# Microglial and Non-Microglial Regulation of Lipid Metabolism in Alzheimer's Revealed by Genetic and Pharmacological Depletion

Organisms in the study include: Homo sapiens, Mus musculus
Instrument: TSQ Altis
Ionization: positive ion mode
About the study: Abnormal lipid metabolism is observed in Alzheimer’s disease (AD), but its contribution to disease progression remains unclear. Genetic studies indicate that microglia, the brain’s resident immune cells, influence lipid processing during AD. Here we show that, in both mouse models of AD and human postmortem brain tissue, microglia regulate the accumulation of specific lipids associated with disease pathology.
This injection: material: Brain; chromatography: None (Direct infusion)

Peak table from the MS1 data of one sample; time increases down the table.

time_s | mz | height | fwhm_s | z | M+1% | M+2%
397 | 648.0 | 1.8e5 | 8 | - | - | -
397 | 959.9 | 1.6e5 | 13 | - | - | -
397 | 973.7 | 1.6e5 | 6 | - | - | -
397 | 905.2 | 1.3e5 | 10 | - | - | -
398 | 621.7 | 2.8e5 | 7 | - | - | -
398 | 935.9 | 2.4e5 | 6 | - | - | -
398 | 611.6 | 2.1e5 | 10 | - | - | -
398 | 671.0 | 2.0e5 | 7 | - | - | -
398 | 675.8 | 1.9e5 | 10 | - | - | -
398 | 857.9 | 1.3e5 | 7 | - | - | -
399 | 650.2 | 3.3e5 | 28 | - | - | -
399 | 706.4 | 3.1e5 | 29 | - | - | -
399 | 640.7 | 2.5e5 | 11 | - | - | -
399 | 807.8 | 2.5e5 | 9 | - | - | -
399 | 942.1 | 1.6e5 | 14 | 1 | 94 | -
399 | 970.5 | 1.4e5 | 23 | - | - | -
400 | 916.5 | 2.4e5 | 10 | - | - | -
400 | 719.7 | 2.3e5 | 33 | - | - | -
400 | 672.5 | 2.1e5 | 15 | - | - | -
400 | 705.7 | 1.8e5 | 25 | - | - | -
400 | 888.9 | 1.8e5 | 16 | - | - | -
400 | 871.1 | 1.7e5 | 14 | - | - | -
400 | 873.5 | 1.7e5 | 10 | - | - | -
400 | 716.9 | 3.0e5 | 14 | 1 | 55 | -
400 | 718.4 | 2.8e5 | 9 | - | - | -
400 | 656.2 | 2.6e5 | 18 | - | - | -
400 | 995.3 | 2.5e5 | 7 | - | - | -
400 | 900.6 | 2.5e5 | 13 | - | - | -
400 | 728.4 | 2.1e5 | 7 | - | - | -
400 | 671.7 | 2.1e5 | 9 | - | - | -
400 | 986.4 | 1.6e5 | 29 | - | - | -
400 | 975.7 | 1.4e5 | 14 | - | - | -
401 | 632.0 | 2.9e5 | 14 | - | - | -
401 | 894.0 | 1.6e5 | 22 | - | - | -
401 | 951.7 | 1.5e5 | 8 | - | - | -
401 | 940.0 | 1.5e5 | 8 | - | - | -
401 | 941.0 | 1.4e5 | 4 | - | - | -
402 | 600.9 | 3.4e5 | 10 | - | - | -
402 | 760.1 | 2.6e5 | 4 | - | - | -
402 | 867.9 | 1.9e5 | 12 | - | - | -
